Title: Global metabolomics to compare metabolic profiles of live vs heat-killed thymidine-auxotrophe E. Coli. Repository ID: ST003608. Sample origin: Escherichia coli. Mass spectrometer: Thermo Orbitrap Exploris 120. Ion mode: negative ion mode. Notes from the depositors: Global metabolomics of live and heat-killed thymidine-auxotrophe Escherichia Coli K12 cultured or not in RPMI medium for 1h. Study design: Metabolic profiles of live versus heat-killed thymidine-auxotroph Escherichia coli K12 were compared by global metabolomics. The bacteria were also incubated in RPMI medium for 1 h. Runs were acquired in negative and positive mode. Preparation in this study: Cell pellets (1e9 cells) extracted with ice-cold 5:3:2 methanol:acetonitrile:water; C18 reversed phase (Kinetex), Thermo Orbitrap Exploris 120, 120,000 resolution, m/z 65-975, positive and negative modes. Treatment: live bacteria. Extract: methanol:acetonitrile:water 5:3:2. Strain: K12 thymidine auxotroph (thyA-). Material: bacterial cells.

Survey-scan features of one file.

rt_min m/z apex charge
0.58 349.026 9.6e4 -
0.58 417.038 9.1e4 -
0.58 205.035 7.9e4 -
0.58 555.144 6.9e4 -
0.58 173.057 6.8e4 -
0.59 405.011 5.6e5 -
0.59 338.067 3.6e5 -
0.59 502.030 3.5e5 -
0.59 805.233 1.9e5 -
0.59 410.027 1.7e5 -
0.59 327.076 1.3e5 -
0.59 257.811 8.5e4 -
0.59 212.104 7.9e4 -
0.59 272.089 5.8e5 -
0.59 307.075 5.6e5 -
0.59 155.010 4.9e5 -
0.59 406.002 4.0e5 -
0.59 304.061 2.9e5 -
0.59 524.012 2.2e5 -
0.59 362.994 1.6e5 -
0.59 210.931 1.6e5 -
0.60 160.062 7.3e5 -
0.60 159.078 3.2e5 -
0.60 320.092 2.8e5 -
0.60 111.020 2.4e5 -
0.60 377.086 1.3e5 -
0.60 116.035 9.4e4 -
0.60 211.929 7.0e4 -
0.60 310.102 6.7e5 -
0.60 156.925 4.9e5 -
0.60 448.017 4.2e5 -
0.60 152.884 2.8e5 -
0.60 546.090 2.8e5 -
0.60 68.014 2.2e5 -
0.60 567.040 2.1e5 -
0.60 204.005 1.9e5 -
0.60 344.032 1.6e5 -
0.60 98.025 1.5e5 -
0.60 145.062 1.2e5 -
0.60 74.025 1.1e5 -
0.60 244.898 3.8e5 -
0.60 396.046 3.1e5 -
0.60 394.043 2.9e5 -
0.60 427.535 2.2e5 -
0.60 312.885 1.7e5 -
0.60 404.532 1.5e5 -
0.60 228.903 1.4e5 -
0.60 383.548 1.3e5 -
0.60 168.028 1.2e5 -
0.60 258.913 1.2e5 -
0.60 88.040 1.2e5 -
0.60 296.890 1.2e5 -
0.60 326.092 1.1e5 -
0.60 236.015 1.0e5 -
0.60 206.968 9.7e4 -
0.60 203.057 9.4e4 -
0.60 401.528 7.9e4 -
0.60 85.004 6.4e4 -
0.61 268.086 6.8e5 1
0.61 178.973 6.5e5 -
0.61 268.942 5.3e5 -
0.61 254.926 4.9e5 -
0.61 252.947 4.8e5 -
0.61 320.935 3.7e5 -
0.61 238.932 3.1e5 -
0.61 246.960 2.2e5 -
0.61 260.976 2.2e5 -
0.61 336.074 2.0e5 -
0.61 324.922 1.8e5 -
0.61 322.914 1.8e5 -
0.61 232.945 1.8e5 -
0.61 310.906 1.7e5 -
0.61 184.960 1.6e5 -
0.61 326.901 1.5e5 -
0.61 181.072 1.5e5 -
0.61 418.028 1.5e5 -
0.61 242.919 1.4e5 -
0.61 322.932 1.3e5 -
0.61 410.062 1.2e5 -
0.61 312.903 1.2e5 -
0.61 326.919 9.6e4 -
0.61 260.872 8.9e4 -
0.61 171.028 7.1e4 -
0.61 404.917 7.1e4 -
0.61 266.963 7.1e5 -
0.61 118.970 7.0e5 -
0.61 334.951 6.5e5 -
0.61 330.964 6.3e5 -
0.61 362.982 4.3e5 -
0.61 416.953 3.9e5 -
0.61 430.969 3.8e5 -
0.61 282.958 3.8e5 -
0.61 350.945 3.0e5 -
0.61 498.957 2.6e5 -
0.61 336.930 2.6e5 -
0.61 444.985 2.4e5 -
0.61 336.948 2.4e5 -
0.61 350.963 2.3e5 -
0.61 402.938 2.2e5 -
0.61 268.960 2.1e5 -
0.61 576.973 2.0e5 -
0.61 364.961 2.0e5 -
0.61 254.944 1.9e5 -
0.61 484.941 1.8e5 -
0.61 418.933 1.6e5 -
0.61 364.979 1.5e5 -
0.61 418.950 1.5e5 -
0.61 198.976 1.4e5 -
0.61 432.948 1.4e5 -
0.61 580.960 1.4e5 -
0.61 336.909 1.3e5 -
0.61 432.966 1.2e5 -
0.61 186.939 1.2e5 -
0.61 566.944 1.2e5 -
0.61 352.903 1.1e5 -
0.61 480.954 1.1e5 -
0.61 404.934 1.0e5 -
0.61 658.976 9.1e4 -
0.61 500.953 8.8e4 -
0.61 500.936 8.6e4 -
0.61 486.937 8.3e4 -
0.61 200.955 8.3e4 -
0.61 186.957 7.4e4 -
0.61 420.891 6.6e4 -
0.61 259.059 6.4e4 -
0.61 480.990 6.0e4 -
0.62 508.985 7.5e5 1
0.62 552.991 7.1e5 -
0.62 524.960 6.6e5 -
0.62 442.956 5.8e5 -
0.62 485.003 5.2e5 -
0.62 180.973 5.2e5 -
0.62 605.004 5.1e5 -
0.62 414.043 5.1e5 -
0.62 620.978 5.0e5 -
0.62 280.979 4.7e5 -
0.62 412.967 4.6e5 -
0.62 248.960 4.6e5 -
0.62 590.988 4.1e5 -
0.62 634.994 4.1e5 -
0.62 619.020 3.9e5 -
0.62 606.963 3.8e5 -
0.62 554.949 3.5e5 -
0.62 364.940 3.4e5 -
0.62 494.970 3.3e5 -
0.62 551.033 3.0e5 -
0.62 446.943 3.0e5 -
0.62 510.944 3.0e5 -
0.62 428.059 3.0e5 -
0.62 514.931 2.8e5 -
0.62 592.947 2.7e5 -
0.62 512.972 2.5e5 -
0.62 567.006 2.4e5 -
0.62 702.981 2.4e5 -
0.62 687.007 2.3e5 -
0.62 350.924 2.3e5 -
0.62 528.946 2.2e5 -
0.62 432.927 2.2e5 -
0.62 284.916 2.1e5 -
0.62 346.937 2.1e5 -
0.62 227.101 2.0e5 -
0.62 378.956 2.0e5 -
0.62 650.968 2.0e5 -
0.62 716.997 2.0e5 -
0.62 596.934 2.0e5 -
0.62 672.992 2.0e5 -
0.62 688.965 1.9e5 -
0.62 674.950 1.9e5 -
0.62 398.951 1.8e5 -
0.62 610.949 1.7e5 -
0.62 633.036 1.7e5 -
0.62 282.976 1.7e5 -
0.62 500.915 1.7e5 -
0.62 664.921 1.7e5 -
0.62 366.919 1.6e5 -
0.62 578.931 1.6e5 -
0.62 500.977 1.5e5 -
0.62 316.948 1.5e5 -
0.62 418.912 1.5e5 -
0.62 718.956 1.4e5 -
0.62 298.932 1.4e5 -
0.62 582.918 1.4e5 -
0.62 296.953 1.3e5 -
0.62 366.937 1.3e5 -
0.62 482.031 1.3e5 -
0.62 460.959 1.2e5 -
0.62 530.905 1.2e5 -
0.62 380.935 1.2e5 -
0.62 398.988 1.2e5 -
0.62 542.962 1.1e5 -
0.62 562.957 1.1e5 -
0.62 678.937 1.0e5 -
0.62 612.908 1.0e5 -
0.62 514.951 1.0e5 -
0.62 434.924 9.6e4 -
0.62 413.003 9.5e4 -
0.62 352.922 9.5e4 -
0.62 504.013 9.4e4 -
0.62 462.917 9.3e4 -
0.62 608.921 9.1e4 -
